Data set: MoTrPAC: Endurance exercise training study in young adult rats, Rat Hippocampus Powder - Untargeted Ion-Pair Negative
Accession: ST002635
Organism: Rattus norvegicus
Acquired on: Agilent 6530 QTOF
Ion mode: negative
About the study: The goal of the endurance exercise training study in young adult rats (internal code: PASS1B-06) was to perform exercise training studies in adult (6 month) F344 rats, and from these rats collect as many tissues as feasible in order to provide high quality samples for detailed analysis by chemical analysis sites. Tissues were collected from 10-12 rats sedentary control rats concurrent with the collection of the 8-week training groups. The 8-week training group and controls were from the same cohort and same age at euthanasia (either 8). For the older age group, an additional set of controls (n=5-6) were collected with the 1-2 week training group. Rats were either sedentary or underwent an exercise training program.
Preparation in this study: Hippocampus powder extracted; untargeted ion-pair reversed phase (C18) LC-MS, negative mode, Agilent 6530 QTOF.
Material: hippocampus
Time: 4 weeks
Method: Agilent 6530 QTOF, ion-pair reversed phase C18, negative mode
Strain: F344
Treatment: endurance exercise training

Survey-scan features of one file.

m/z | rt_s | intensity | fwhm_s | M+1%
692.919 | 10 | 1.0e3 | 14 | -
510.932 | 14 | 1.2e3 | 12 | -
310.202 | 16 | 3.1e3 | 6 | -
616.933 | 20 | 1.3e3 | 9 | -
734.902 | 21 | 1.1e3 | 16 | -
632.887 | 24 | 1.1e3 | 15 | -
694.899 | 24 | 1.1e3 | 15 | -
536.918 | 26 | 1.2e3 | 23 | -
610.903 | 27 | 1.2e3 | 7 | -
600.957 | 28 | 1.2e3 | 15 | -
476.962 | 29 | 1.3e3 | 28 | -
716.934 | 29 | 1.2e3 | 12 | -
732.932 | 29 | 1.2e3 | 7 | -
682.963 | 29 | 1.1e3 | 7 | -
694.912 | 29 | 1.1e3 | 8 | -
534.923 | 30 | 1.5e3 | 22 | -
652.916 | 30 | 1.2e3 | 11 | -
834.892 | 30 | 1.1e3 | 11 | -
576.941 | 31 | 1.2e3 | 29 | -
596.957 | 31 | 1.1e3 | 17 | -
482.982 | 32 | 1.1e3 | 11 | -
712.887 | 34 | 1.2e3 | 20 | -
578.928 | 35 | 1.3e3 | 8 | -
540.970 | 37 | 1.4e3 | 41 | -
626.874 | 37 | 1.1e3 | 29 | -
534.916 | 38 | 1.5e3 | 25 | -
552.885 | 38 | 1.2e3 | 39 | -
510.937 | 39 | 1.5e3 | 37 | -
680.959 | 39 | 1.1e3 | 28 | -
618.914 | 39 | 1.1e3 | 16 | -
574.952 | 40 | 1.6e3 | 26 | -
732.922 | 43 | 1.1e3 | 16 | -
740.909 | 44 | 1.1e3 | 5 | -
546.987 | 44 | 1.1e3 | 25 | -
718.899 | 45 | 1.1e3 | 5 | -
658.939 | 46 | 1.4e3 | 27 | -
600.954 | 50 | 1.2e3 | 18 | -
616.930 | 51 | 1.6e3 | 19 | -
698.929 | 52 | 1.1e3 | 7 | -
576.935 | 53 | 1.1e3 | 15 | -
610.907 | 54 | 1.6e3 | 29 | -
656.957 | 59 | 1.8e3 | 26 | -
662.986 | 60 | 4.4e3 | 6 | -
520.971 | 60 | 2.7e3 | 6 | -
438.969 | 60 | 2.3e3 | 7 | -
1037.933 | 61 | 2.2e3 | 20 | -
558.960 | 61 | 1.8e3 | 13 | -
984.968 | 61 | 1.6e3 | 5 | -
738.966 | 62 | 2.3e3 | 6 | -
1050.940 | 64 | 4.6e3 | 7 | -
1052.939 | 64 | 3.5e3 | 7 | -
968.933 | 64 | 3.3e3 | 9 | -
773.969 | 64 | 2.7e3 | 6 | -
496.990 | 65 | 4.2e3 | 6 | -
299.023 | 65 | 4.1e3 | 6 | -
397.005 | 65 | 3.9e3 | 7 | -
1118.964 | 65 | 3.7e3 | 9 | -
578.997 | 65 | 2.7e3 | 5 | -
788.939 | 65 | 2.6e3 | 6 | -
1116.964 | 66 | 4.9e3 | 10 | -
1148.932 | 66 | 4.3e3 | 9 | 49
954.954 | 66 | 4.2e3 | 7 | -
1139.410 | 66 | 3.2e3 | 6 | 82
1038.853 | 66 | 3.0e3 | 5 | -
536.960 | 66 | 3.0e3 | 10 | -
1024.447 | 66 | 2.6e3 | 4 | -
701.056 | 66 | 2.5e3 | 5 | -
1089.420 | 66 | 2.1e3 | 7 | -
354.967 | 67 | 5.0e3 | 7 | -
1047.906 | 67 | 4.9e3 | 4 | -
1023.934 | 67 | 4.8e3 | 8 | -
1123.990 | 67 | 4.5e3 | 7 | -
1146.883 | 67 | 4.4e3 | 7 | -
1097.942 | 67 | 4.3e3 | 10 | 96
1195.928 | 67 | 4.2e3 | 8 | -
942.865 | 67 | 4.2e3 | 5 | -
982.940 | 67 | 4.0e3 | 9 | -
1130.418 | 67 | 3.8e3 | 4 | -
1073.436 | 67 | 3.8e3 | 4 | 106
1081.422 | 67 | 3.5e3 | 5 | 98
1107.451 | 67 | 3.4e3 | 5 | -
1114.439 | 67 | 3.3e3 | 5 | 206
934.941 | 67 | 3.3e3 | 7 | -
1155.439 | 67 | 3.3e3 | 6 | 113
1041.421 | 67 | 3.3e3 | 5 | -
1033.431 | 67 | 3.2e3 | 6 | 166
748.899 | 67 | 3.1e3 | 5 | -
1025.443 | 67 | 3.0e3 | 7 | 124
650.915 | 67 | 2.9e3 | 5 | -
950.917 | 67 | 2.9e3 | 10 | 82
1189.421 | 67 | 2.9e3 | 7 | -
941.932 | 67 | 2.8e3 | 4 | -
1138.404 | 67 | 2.8e3 | 4 | -
1032.434 | 67 | 2.8e3 | 5 | -
1179.410 | 67 | 2.8e3 | 5 | -
1065.447 | 67 | 2.6e3 | 5 | -
783.065 | 67 | 2.5e3 | 5 | -
846.884 | 67 | 2.5e3 | 5 | -
933.946 | 67 | 2.5e3 | 7 | -
967.964 | 67 | 2.4e3 | 9 | -
1108.014 | 67 | 2.4e3 | 7 | 106
1017.952 | 67 | 2.3e3 | 5 | -
918.964 | 67 | 2.0e3 | 7 | -
487.037 | 67 | 2.0e3 | 10 | -
975.455 | 67 | 1.8e3 | 7 | -
202.040 | 67 | 1.8e3 | 6 | -
1171.419 | 68 | 4.4e3 | 4 | 110
159.001 | 68 | 4.4e3 | 5 | -
1146.946 | 68 | 4.2e3 | 7 | -
1096.901 | 68 | 4.1e3 | 4 | -
1180.408 | 68 | 4.1e3 | 5 | 132
1163.430 | 68 | 3.8e3 | 5 | 202
1015.953 | 68 | 3.7e3 | 7 | -
1107.935 | 68 | 3.6e3 | 9 | -
1124.855 | 68 | 3.4e3 | 4 | -
1141.966 | 68 | 3.3e3 | 9 | -
1165.433 | 68 | 3.2e3 | 7 | -
602.994 | 68 | 3.2e3 | 7 | -
1066.447 | 68 | 3.0e3 | 10 | 139
1197.434 | 68 | 2.9e3 | 8 | 131
766.013 | 68 | 2.8e3 | 7 | -
520.984 | 68 | 2.4e3 | 7 | -
715.071 | 68 | 2.2e3 | 4 | -
1016.452 | 68 | 2.1e3 | 5 | -
911.041 | 69 | 3.0e3 | 5 | -
1125.980 | 69 | 2.3e3 | 9 | -
316.117 | 73 | 3.0e3 | 4 | -
286.978 | 74 | 4.8e3 | 3 | -
242.080 | 74 | 3.1e3 | 5 | -
278.982 | 74 | 2.6e3 | 4 | -
271.004 | 74 | 2.5e3 | 7 | -
127.052 | 74 | 2.0e3 | 9 | -
459.140 | 75 | 2.6e3 | 6 | -
679.134 | 75 | 2.5e3 | 4 | -
778.135 | 75 | 2.4e3 | 4 | -
794.107 | 75 | 2.3e3 | 4 | -
1016.250 | 75 | 1.7e3 | 4 | -
537.007 | 75 | 1.4e3 | 5 | -
364.092 | 77 | 2.6e3 | 8 | -
727.230 | 77 | 1.7e3 | 8 | -
394.105 | 77 | 1.4e3 | 6 | -
464.077 | 77 | 1.1e3 | 5 | -
1157.410 | 78 | 2.3e3 | 5 | -
470.135 | 78 | 2.2e3 | 5 | -
857.283 | 78 | 2.0e3 | 4 | -
988.355 | 78 | 1.7e3 | 4 | -
664.304 | 78 | 1.5e3 | 4 | -
993.307 | 78 | 1.2e3 | 7 | -
466.124 | 79 | 3.3e3 | 8 | 31
863.341 | 79 | 1.6e3 | 4 | -
476.186 | 79 | 1.6e3 | 4 | -
1125.481 | 79 | 1.4e3 | 4 | -
1170.038 | 79 | 1.4e3 | 4 | 116
738.327 | 79 | 1.4e3 | 4 | -
276.131 | 80 | 2.9e3 | 4 | -
407.202 | 80 | 2.7e3 | 5 | -
669.341 | 80 | 2.4e3 | 5 | -
869.396 | 80 | 1.6e3 | 4 | -
1057.419 | 80 | 1.3e3 | 5 | -
1073.396 | 81 | 3.7e3 | 7 | 45
1045.010 | 81 | 2.8e3 | 6 | -
1079.451 | 81 | 2.4e3 | 5 | 53
333.178 | 81 | 2.0e3 | 4 | -
686.239 | 81 | 1.7e3 | 5 | -
538.270 | 81 | 1.6e3 | 4 | -
634.230 | 81 | 1.5e3 | 5 | -
628.177 | 81 | 1.2e3 | 5 | -
795.283 | 81 | 1.2e3 | 5 | -
801.338 | 81 | 1.2e3 | 4 | -
452.139 | 82 | 3.1e3 | 4 | -
277.059 | 82 | 2.2e3 | 6 | -
283.114 | 82 | 2.1e3 | 6 | -
796.285 | 82 | 2.0e3 | 5 | -
472.180 | 82 | 1.9e3 | 5 | -
670.265 | 82 | 1.6e3 | 5 | -
196.029 | 82 | 1.6e3 | 10 | -
692.293 | 82 | 1.6e3 | 5 | -
676.320 | 82 | 1.4e3 | 4 | -
430.149 | 82 | 1.4e3 | 6 | -
790.230 | 82 | 1.1e3 | 6 | -
590.268 | 83 | 1.5e3 | 4 | -
307.074 | 84 | 4.3e3 | 4 | -
397.116 | 84 | 1.5e3 | 4 | -
867.255 | 85 | 4.7e3 | 4 | -
716.286 | 85 | 4.4e3 | 4 | -
909.302 | 85 | 4.0e3 | 4 | -
448.093 | 85 | 4.0e3 | 4 | -
265.027 | 85 | 3.9e3 | 4 | -
1040.371 | 85 | 2.6e3 | 4 | -
543.170 | 85 | 2.5e3 | 4 | -
684.189 | 85 | 2.2e3 | 4 | -
879.288 | 85 | 1.8e3 | 5 | -
748.218 | 85 | 1.3e3 | 4 | -
293.064 | 85 | 1.2e3 | 5 | -
538.132 | 85 | 1.2e3 | 5 | -
820.279 | 85 | 1.1e3 | 5 | -
919.252 | 86 | 4.5e3 | 6 | -
422.051 | 86 | 4.4e3 | 8 | -
835.158 | 86 | 3.9e3 | 4 | -
694.141 | 86 | 3.6e3 | 5 | -
